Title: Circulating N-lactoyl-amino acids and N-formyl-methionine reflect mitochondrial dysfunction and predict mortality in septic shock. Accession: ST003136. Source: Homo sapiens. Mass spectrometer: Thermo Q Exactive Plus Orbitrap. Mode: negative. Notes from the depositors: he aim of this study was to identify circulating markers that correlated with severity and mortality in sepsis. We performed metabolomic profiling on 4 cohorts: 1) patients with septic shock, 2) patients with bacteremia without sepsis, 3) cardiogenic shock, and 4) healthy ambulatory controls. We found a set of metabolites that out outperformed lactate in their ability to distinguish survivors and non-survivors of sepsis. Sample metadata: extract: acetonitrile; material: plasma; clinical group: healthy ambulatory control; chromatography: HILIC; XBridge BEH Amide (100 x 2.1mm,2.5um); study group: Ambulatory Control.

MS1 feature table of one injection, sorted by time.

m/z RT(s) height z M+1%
285.086 244 4.7e5 - -
319.000 244 4.7e5 - -
315.042 244 4.6e5 - -
121.029 244 4.4e5 - -
320.997 244 2.9e5 - -
241.056 244 2.8e5 - -
545.072 244 2.2e5 - -
182.032 244 2.1e5 - -
204.080 244 2.0e5 - -
215.067 244 1.4e5 - -
142.066 244 1.4e5 - -
371.105 244 1.4e5 - -
312.909 244 1.3e5 - -
148.991 244 1.3e5 - -
547.069 244 1.2e5 - -
398.105 244 5.5e4 - -
265.075 244 5.0e4 - -
429.154 245 7.1e5 1 23
87.045 245 6.0e5 - -
131.035 245 5.5e5 - -
147.030 245 5.3e5 - -
235.045 245 2.4e5 - -
238.055 245 1.8e5 - -
288.060 245 1.6e5 - -
303.012 245 1.6e5 - -
279.012 245 1.1e5 - -
263.092 246 8.4e5 - -
288.986 246 6.5e5 - -
277.074 246 5.4e5 - -
291.996 246 4.7e5 - -
270.975 246 4.4e5 - -
522.056 246 4.0e5 - -
367.151 246 3.9e5 - -
280.084 246 3.5e5 - -
277.015 246 3.0e5 - -
283.119 246 2.8e5 - -
315.096 246 2.2e5 - -
291.000 246 1.6e5 - -
276.077 246 1.5e5 - -
195.066 246 1.5e5 - -
88.568 246 1.3e5 - -
343.044 246 1.1e5 - -
399.113 246 1.1e5 - -
283.030 246 1.1e5 - -
209.067 246 9.2e4 - -
147.045 247 7.3e5 1 15
206.067 247 7.2e5 - -
74.024 247 7.1e5 - -
174.037 247 7.0e5 - -
115.020 247 6.8e5 - -
93.039 247 6.5e5 - -
71.014 247 6.1e5 - -
428.157 247 6.0e5 - -
227.032 247 5.5e5 - -
118.031 247 4.9e5 - -
356.070 247 4.8e5 - -
89.484 247 3.5e5 - -
88.569 247 3.0e5 - -
91.556 247 2.9e5 - -
92.518 247 2.8e5 - -
424.151 247 2.1e5 - -
287.990 247 1.9e5 - -
72.009 247 1.8e5 - -
351.110 247 1.6e5 - -
117.034 247 1.6e5 - -
259.012 247 1.5e5 - -
335.116 247 1.4e5 - -
196.008 247 1.2e5 - -
339.056 247 1.2e5 - -
84.009 247 1.1e5 - -
402.123 247 1.1e5 - -
191.060 247 1.1e5 - -
390.144 247 1.0e5 - -
276.085 247 9.7e4 - -
138.037 247 8.5e4 - -
425.147 248 8.4e5 1 23
328.140 248 7.6e5 1 16
207.058 248 7.1e5 - -
196.048 248 4.6e5 - -
222.030 248 3.2e5 - -
359.081 248 3.1e5 - -
246.075 248 3.0e5 - -
160.061 248 2.9e5 - -
144.045 248 2.4e5 - -
176.002 248 2.0e5 - -
89.485 248 1.9e5 - -
114.024 248 1.7e5 - -
279.088 248 1.3e5 - -
269.979 248 1.1e5 - -
171.027 249 8.6e5 - -
218.049 249 8.0e5 - -
75.009 249 7.4e5 - -
92.063 249 6.9e5 - -
117.056 249 4.1e5 - -
205.078 249 3.7e5 - -
177.010 249 1.7e5 - -
160.040 249 1.6e5 - -
147.066 249 1.5e5 - -
146.061 249 1.4e5 - -
334.043 249 1.3e5 - -
133.031 249 9.3e4 - -
202.068 251 5.4e5 - -
262.986 251 3.9e5 - -
331.033 251 1.8e5 - -
149.993 251 1.4e5 - -
245.064 251 1.3e5 - -
204.030 251 1.1e5 - -
146.983 252 1.7e5 - -
146.966 252 1.6e5 - -
283.264 252 1.5e5 - -
98.967 253 1.3e5 - -
135.027 253 1.3e5 - -
96.922 253 1.2e5 - -
135.895 253 9.2e4 - -
278.964 253 9.1e4 - -
97.030 253 8.3e4 - -
312.823 253 6.8e4 - -
247.063 253 6.7e4 - -
285.145 253 6.3e4 - -
98.949 253 6.2e4 - -
145.051 253 4.8e4 - -
290.983 253 4.2e4 - -
287.058 254 5.3e5 - -
116.072 254 4.9e5 - -
215.104 254 4.8e5 - -
290.068 254 4.5e5 - -
221.006 254 4.3e5 - -
99.009 254 3.1e5 - -
174.017 254 2.7e5 - -
173.057 254 2.2e5 - -
294.156 254 1.9e5 - -
159.077 254 1.8e5 - -
242.101 254 1.4e5 - -
192.998 254 1.3e5 - -
132.027 254 9.8e4 - -
294.094 254 9.8e4 - -
127.015 254 7.1e4 - -
231.068 254 6.6e4 - -
127.040 254 6.0e4 - -
245.111 254 5.9e4 - -
157.022 254 4.2e4 - -
135.045 254 4.1e4 - -
140.913 254 4.1e4 - -
125.036 254 3.9e4 - -
212.090 255 7.0e5 1 12
104.044 255 5.1e5 - -
200.061 255 4.0e5 - -
158.082 255 3.7e5 - -
208.935 255 3.5e5 - -
223.097 255 3.5e5 - -
203.072 255 2.7e5 - -
186.077 255 2.4e5 - -
283.164 255 1.8e5 - -
210.932 255 1.4e5 - -
252.083 255 1.4e5 - -
151.061 255 1.3e5 - -
115.921 255 9.6e4 - -
185.043 255 9.2e4 - -
74.033 255 5.1e4 - -
317.148 255 4.8e4 - -
134.047 255 4.5e4 - -
188.093 255 4.0e4 - -
76.959 255 3.6e4 - -
170.080 256 2.2e5 - -
296.073 256 1.4e5 - -
417.213 256 7.6e4 - -
122.024 256 7.4e4 - -
228.064 256 7.3e4 - -
240.037 256 6.7e4 - -
115.051 256 5.8e4 - -
279.233 256 4.8e4 - -
195.906 256 4.7e4 - -
171.103 256 4.7e4 - -
227.005 256 4.2e4 - -
229.048 256 3.7e4 - -
157.062 256 3.6e4 - -
541.266 258 7.5e5 1 35
91.051 258 5.6e5 - -
103.015 258 5.2e5 - -
233.078 258 3.3e5 - -
172.958 258 3.1e5 - -
143.046 258 2.1e5 - -
166.984 258 1.1e5 - -
152.034 258 1.0e5 - -
99.958 258 8.3e4 - -
119.045 258 7.0e4 - -
153.030 259 6.1e5 1 7
115.040 259 5.9e5 - -
265.044 259 5.4e5 - -
301.021 259 4.2e5 - -
217.052 259 2.5e5 - -
306.058 259 2.4e5 - -
220.063 259 1.7e5 - -
303.018 259 1.4e5 - -
244.059 259 1.1e5 - -
328.040 259 1.0e5 - -
121.039 259 9.5e4 - -
253.108 259 9.2e4 - -
347.047 259 9.1e4 - -
383.024 259 6.6e4 - -
